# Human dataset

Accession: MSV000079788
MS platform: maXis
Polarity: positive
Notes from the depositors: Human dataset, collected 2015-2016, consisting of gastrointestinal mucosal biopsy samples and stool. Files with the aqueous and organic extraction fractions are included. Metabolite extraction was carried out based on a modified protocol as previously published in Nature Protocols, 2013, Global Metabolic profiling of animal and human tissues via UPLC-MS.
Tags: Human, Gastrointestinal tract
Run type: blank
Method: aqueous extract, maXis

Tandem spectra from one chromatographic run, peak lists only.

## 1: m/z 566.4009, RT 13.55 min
mz	RA (%)
566.402	100
158.964	15
155.131	12
417.245	12
282.279	11
385.109	11
564.496	11
217.034	11
483.318	11
273.113	10
201.986	10
538.393	10
166.083	10
175.138	10

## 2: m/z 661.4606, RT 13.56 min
mz	RA (%)
661.464	100
658.779	40
658.443	29
659.099	19
659.437	18
199.203	16
658.112	16
235.176	13
659.515	13
331.206	12
495.263	12
257.243	12
659.766	12
659.577	11

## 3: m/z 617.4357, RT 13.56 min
mz	RA (%)
617.438	100
540.000	46
117.091	23
614.412	20
615.734	20
477.986	19
614.742	19
393.965	18
475.989	17
615.068	16
257.253	16
291.228	13
395.962	12
195.115	11

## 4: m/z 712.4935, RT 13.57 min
mz	RA (%)
712.496	100
117.091	14
199.091	13
710.817	12
242.183	11
692.457	11
141.162	10
471.314	10
692.776	10
175.130	9
228.168	9
664.443	9
199.202	9
185.190	8

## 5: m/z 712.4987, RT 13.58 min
mz	RA (%)
712.496	100
177.108	20
175.131	15
401.251	14
117.091	12
133.084	10
199.205	10
692.457	9
667.449	9
459.282	8
367.261	8
445.276	8
676.008	8
617.435	8

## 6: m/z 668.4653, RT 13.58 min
mz	RA (%)
668.474	100
133.085	19
622.034	14
623.032	12
199.093	11
199.207	9
387.233	9
638.409	9
643.784	9
279.201	8
429.277	8
242.182	8
509.846	8
373.211	7

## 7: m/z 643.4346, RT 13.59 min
mz	RA (%)
643.436	100
621.406	35
141.163	32
640.948	30
177.111	28
641.525	25
219.159	22
184.884	21
640.433	21
641.443	20
199.203	20
221.145	18
272.192	18
313.193	18

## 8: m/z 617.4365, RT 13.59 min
mz	RA (%)
617.439	100
540.003	55
477.991	32
614.750	21
393.968	19
349.956	18
455.982	18
352.939	18
125.994	17
141.161	16
290.926	16
228.176	15
117.090	15
133.083	15

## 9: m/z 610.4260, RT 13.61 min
mz	RA (%)
610.426	100
317.190	10
608.751	10
608.478	9
118.092	8
151.080	7
430.300	7
608.899	7
56.966	7
608.531	7
423.299	7
607.478	7
402.790	6
94.070	6

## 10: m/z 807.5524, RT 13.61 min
mz	RA (%)
807.557	100
177.109	14
804.857	13
117.091	9
199.092	9
805.524	9
761.378	9
804.190	9
371.240	8
146.045	8
257.246	8
323.225	8
304.185	7
250.187	7

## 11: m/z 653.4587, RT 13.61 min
mz	RA (%)
653.463	100
283.172	17
177.109	16
133.083	15
235.179	14
158.091	13
633.770	11
294.204	11
389.249	10
102.065	10
650.087	10
199.206	10
257.242	9
651.535	9

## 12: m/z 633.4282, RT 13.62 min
mz	RA (%)
231.130	100
133.083	81
158.961	77
175.156	75
177.108	71
630.741	67
630.908	67
179.119	67
520.304	62
141.161	58
146.091	58
558.313	53
576.361	53
436.433	53

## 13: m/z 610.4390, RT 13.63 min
mz	RA (%)
610.440	100
177.113	9
273.161	9
371.250	8
563.391	8
608.758	8
607.547	8
173.101	7
322.258	7
233.179	7
585.578	7
608.537	7
239.145	7
401.261	7

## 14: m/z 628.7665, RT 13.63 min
mz	RA (%)
628.768	100
625.441	58
625.953	56
117.091	54
626.547	42
625.544	38
626.926	33
175.139	33
285.170	32
158.967	30
233.179	26
257.244	24
389.277	23
470.349	23

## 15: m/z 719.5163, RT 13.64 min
mz	RA (%)
719.516	100
133.088	28
716.825	27
717.501	26
716.494	26
717.161	23
175.133	22
151.086	20
199.208	18
672.790	18
317.197	17
673.780	15
141.164	15
716.167	14

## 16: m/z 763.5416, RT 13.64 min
mz	RA (%)
763.543	100
760.540	15
760.855	14
741.511	13
761.187	13
761.839	12
199.207	11
344.257	11
177.111	11
706.812	11
117.093	10
761.507	9
213.112	9
735.014	9

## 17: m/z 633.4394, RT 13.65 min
mz	RA (%)
633.444	100
257.253	25
631.473	23
610.131	21
133.085	19
610.426	19
379.256	18
187.117	18
239.151	18
511.395	18
630.096	18
207.785	17
254.150	17
631.068	17

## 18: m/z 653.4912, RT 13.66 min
mz	RA (%)
653.492	100
166.095	11
177.118	10
141.168	9
133.090	9
283.186	9
199.209	9
343.220	9
195.132	9
431.295	8
308.241	8
403.239	8
563.389	8
634.780	8

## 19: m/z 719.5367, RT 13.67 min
mz	RA (%)
719.540	100
717.837	37
717.512	32
716.845	32
717.181	32
716.527	21
257.253	21
199.103	20
716.519	16
141.169	16
147.103	15
133.090	15
612.423	13
496.350	12

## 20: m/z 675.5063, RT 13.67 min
mz	RA (%)
675.510	100
673.148	34
628.785	30
117.095	25
672.809	25
652.807	23
673.482	20
673.797	20
141.169	19
489.334	14
199.104	13
621.446	13
331.218	13
498.399	12

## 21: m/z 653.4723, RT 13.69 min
mz	RA (%)
653.473	100
651.566	11
629.119	9
177.112	8
141.166	7
650.423	7
117.090	7
526.130	7
175.133	6
487.328	6
431.268	6
133.091	6
650.752	5
409.793	5

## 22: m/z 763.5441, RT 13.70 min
mz	RA (%)
763.541	100
760.517	16
199.208	16
760.175	14
117.093	14
257.246	12
115.075	11
199.096	11
761.529	11
760.849	11
761.188	11
303.186	9
645.483	9
325.222	8

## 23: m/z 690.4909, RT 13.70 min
mz	RA (%)
690.497	100
687.477	44
687.808	28
688.460	26
133.087	26
667.443	20
199.208	20
688.798	16
213.111	15
686.805	14
257.251	14
688.577	14
688.129	14
390.258	13

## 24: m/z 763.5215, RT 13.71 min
mz	RA (%)
763.522	100
117.089	19
760.501	13
177.105	13
761.498	12
250.179	11
760.167	11
716.831	10
761.165	10
697.483	9
417.238	9
151.078	9
187.119	9
145.087	8

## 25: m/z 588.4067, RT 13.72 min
mz	RA (%)
588.408	100
177.105	19
585.710	18
195.120	15
191.132	11
585.060	11
103.078	11
133.086	11
146.090	10
585.463	10
293.186	10
474.338	10
586.710	10
257.241	10

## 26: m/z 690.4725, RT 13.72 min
mz	RA (%)
690.474	100
688.121	26
687.459	23
177.105	22
687.780	20
688.437	14
117.089	12
359.188	10
141.161	10
688.772	9
240.042	8
564.364	8
115.071	8
373.216	8

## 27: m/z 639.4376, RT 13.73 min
mz	RA (%)
639.443	100
637.515	14
250.183	12
133.087	11
636.511	10
470.334	9
345.218	9
241.140	9
346.233	9
619.407	8
219.158	8
183.090	7
505.279	7
187.106	7

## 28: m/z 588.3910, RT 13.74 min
mz	RA (%)
588.392	100
195.114	14
585.697	10
557.377	9
302.176	8
580.954	8
286.208	7
501.358	7
243.106	7
197.181	7
301.296	7
141.164	6
182.086	6
581.286	6

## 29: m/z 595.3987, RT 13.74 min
mz	RA (%)
595.399	100
503.805	11
593.473	10
252.869	9
133.077	8
141.157	8
592.461	7
257.232	7
593.373	6
550.891	6
263.185	6
323.142	6
445.264	6
493.308	6

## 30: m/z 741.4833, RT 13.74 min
mz	RA (%)
741.483	100
177.101	11
737.473	10
199.085	10
133.077	9
257.235	9
249.187	8
235.166	8
511.375	7
199.196	7
694.099	7
563.352	7
233.168	7
697.446	7

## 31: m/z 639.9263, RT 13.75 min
mz	RA (%)
639.925	100
638.075	35
638.412	24
133.076	13
373.201	13
190.896	12
141.157	12
215.189	12
453.328	11
199.196	10
511.301	10
117.083	10
317.173	9
303.193	9

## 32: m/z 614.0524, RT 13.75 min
mz	RA (%)
611.495	100
614.058	59
612.496	56
610.898	40
611.389	25
158.955	21
427.132	20
184.878	20
561.357	19
611.895	19
576.530	16
197.061	16
213.075	16
447.162	16

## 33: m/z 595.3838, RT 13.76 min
mz	RA (%)
595.384	100
592.370	8
301.695	8
272.173	8
593.460	7
310.283	6
177.102	6
556.223	6
345.194	5
394.242	5
568.308	5
252.870	5
329.226	5
117.087	5

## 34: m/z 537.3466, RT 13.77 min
mz	RA (%)
537.347	100
535.285	42
296.274	21
297.279	14
430.323	12
535.432	12
453.431	12
434.440	12
534.456	11
282.265	11
353.034	10
242.239	10
170.951	10
219.139	10

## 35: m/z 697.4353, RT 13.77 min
mz	RA (%)
697.440	100
199.077	14
133.077	13
672.771	11
694.409	9
387.202	8
343.188	8
257.170	8
213.094	8
233.153	7
173.102	7
375.210	7
449.289	7
499.332	7

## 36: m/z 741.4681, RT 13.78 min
mz	RA (%)
741.464	100
117.079	13
257.227	11
199.196	10
233.159	9
415.227	9
199.078	8
373.187	8
103.069	8
696.747	7
697.412	7
445.245	7
177.102	7
279.322	7

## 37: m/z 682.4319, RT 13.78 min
mz	RA (%)
682.433	100
117.083	36
679.404	21
133.076	19
221.122	17
527.350	17
141.151	16
495.242	16
103.065	16
653.416	15
199.079	15
679.579	14
679.097	14
567.261	14

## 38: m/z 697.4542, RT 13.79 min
mz	RA (%)
697.458	100
133.076	12
315.275	8
401.230	7
175.118	6
431.250	6
117.085	6
373.203	6
680.442	6
271.838	5
591.854	5
141.156	5
692.872	5
263.169	5

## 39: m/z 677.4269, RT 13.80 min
mz	RA (%)
675.443	100
677.435	88
133.080	30
177.102	26
199.195	21
331.187	16
445.250	16
209.113	15
417.225	15
233.162	15
175.127	14
334.193	14
143.078	14
278.174	13

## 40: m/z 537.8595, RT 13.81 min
mz	RA (%)
537.858	100
535.294	44
240.221	35
536.330	28
343.207	24
357.257	16
536.316	16
491.794	16
264.185	15
513.262	15
525.324	14
447.262	14
403.209	13
171.132	13

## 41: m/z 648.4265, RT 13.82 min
mz	RA (%)
646.450	100
648.426	59
283.167	17
147.100	16
141.159	15
271.142	12
531.847	12
199.090	12
624.745	12
645.476	12
331.205	11
370.155	11
317.183	11
205.134	11

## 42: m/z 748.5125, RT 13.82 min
mz	RA (%)
748.512	100
746.152	32
746.485	20
745.821	19
662.943	13
133.083	13
257.239	12
264.192	11
331.198	11
745.495	11
199.091	10
293.223	10
679.644	10
726.837	9

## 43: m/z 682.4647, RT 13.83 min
mz	RA (%)
682.456	100
679.442	37
133.081	24
141.162	24
180.100	24
389.242	24
199.088	21
679.095	20
343.211	18
431.248	18
199.200	18
345.219	17
228.173	17
445.268	16

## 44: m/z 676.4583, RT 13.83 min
mz	RA (%)
676.463	100
673.768	35
445.257	28
674.084	28
673.429	24
141.159	23
177.111	21
561.383	21
674.951	19
235.168	19
373.213	18
329.185	17
564.361	16
343.202	15

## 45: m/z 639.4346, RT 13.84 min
mz	RA (%)
639.435	100
637.522	12
199.201	11
311.290	9
637.912	8
133.082	7
199.091	7
455.325	7
141.161	6
311.209	6
343.218	6
402.253	6
619.061	6
454.339	6

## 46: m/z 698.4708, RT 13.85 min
mz	RA (%)
698.471	100
696.786	47
141.160	15
696.447	15
199.087	14
633.482	13
431.245	13
696.957	12
679.444	12
644.775	11
281.842	11
695.774	10
149.081	10
621.829	10

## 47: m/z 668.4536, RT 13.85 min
mz	RA (%)
668.454	100
199.090	11
622.009	10
639.937	9
133.080	9
257.185	8
191.121	7
199.205	7
159.135	7
273.157	7
445.244	6
255.149	6
371.234	6
157.100	6

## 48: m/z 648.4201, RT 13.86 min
mz	RA (%)
646.445	100
648.427	65
133.080	18
191.125	17
141.160	17
144.073	17
645.478	16
158.961	16
317.177	15
177.106	14
505.320	13
453.341	13
621.396	13
206.159	12

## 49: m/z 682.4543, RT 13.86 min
mz	RA (%)
679.440	100
387.222	95
460.280	73
373.211	71
680.444	66
679.107	62
117.086	62
431.251	61
96.985	60
375.224	57
308.221	56
199.085	55
213.100	53
215.193	53

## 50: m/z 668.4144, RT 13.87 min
mz	RA (%)
668.415	100
621.974	11
177.097	10
117.079	8
199.187	7
331.189	7
166.073	7
221.124	7
468.253	6
243.094	6
115.079	6
141.151	6
205.129	5
666.734	5

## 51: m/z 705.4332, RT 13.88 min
mz	RA (%)
705.434	100
702.413	20
607.338	15
702.742	14
683.072	13
199.076	12
117.081	11
250.167	11
315.264	11
199.186	11
431.221	10
133.072	10
682.743	10
141.149	9

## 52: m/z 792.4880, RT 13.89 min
mz	RA (%)
792.488	100
199.080	12
756.457	12
789.482	11
141.148	11
527.353	10
177.098	10
453.312	10
330.212	9
250.166	9
746.102	8
735.450	8
790.140	8
741.781	7

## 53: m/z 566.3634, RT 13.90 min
mz	RA (%)
566.365	100
158.951	7
564.445	4
233.154	4
207.051	4
564.348	4
315.161	4
545.315	4
563.470	4
507.442	3
313.150	3
529.414	3
123.086	3
180.889	3

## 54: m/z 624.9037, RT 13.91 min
mz	RA (%)
621.982	100
622.984	33
539.966	12
477.951	7
624.900	7
557.972	5
393.939	5
475.959	5
540.966	4
331.929	4
478.955	3
415.941	3
455.953	3
413.948	3

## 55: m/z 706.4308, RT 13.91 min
mz	RA (%)
704.449	100
706.434	79
141.154	26
703.425	19
177.096	15
199.078	14
703.093	14
199.189	14
702.750	14
395.284	13
200.084	13
604.376	12
317.175	12
687.079	12

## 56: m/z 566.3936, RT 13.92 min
mz	RA (%)
566.394	100
195.116	5
141.159	4
417.238	4
564.507	4
324.329	4
240.226	4
392.770	4
563.514	4
193.104	3
372.238	3
103.084	3
301.282	3
327.341	3

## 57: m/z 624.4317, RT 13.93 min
mz	RA (%)
622.015	100
624.434	17
539.993	17
558.003	8
393.961	6
477.977	6
475.981	6
413.967	4
455.974	4
351.951	3
331.945	3
290.920	2
540.997	2

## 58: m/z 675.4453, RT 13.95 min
mz	RA (%)
675.444	100
673.424	16
672.422	12
673.742	11
672.765	9
672.090	8
117.084	8
257.233	6
673.098	5
199.196	5
673.065	5
133.076	5
395.287	5
621.373	4

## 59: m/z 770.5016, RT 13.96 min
mz	RA (%)
770.500	100
228.159	12
750.795	10
257.233	10
199.194	9
141.155	9
768.551	9
750.468	8
684.455	8
711.774	8
313.184	7
767.471	7
101.087	7
177.098	7

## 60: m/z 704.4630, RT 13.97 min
mz	RA (%)
704.463	100
701.441	53
702.105	39
701.773	30
702.437	27
702.758	18
141.157	18
199.195	17
233.162	13
175.127	12
675.445	11
694.402	10
495.249	10
208.879	10
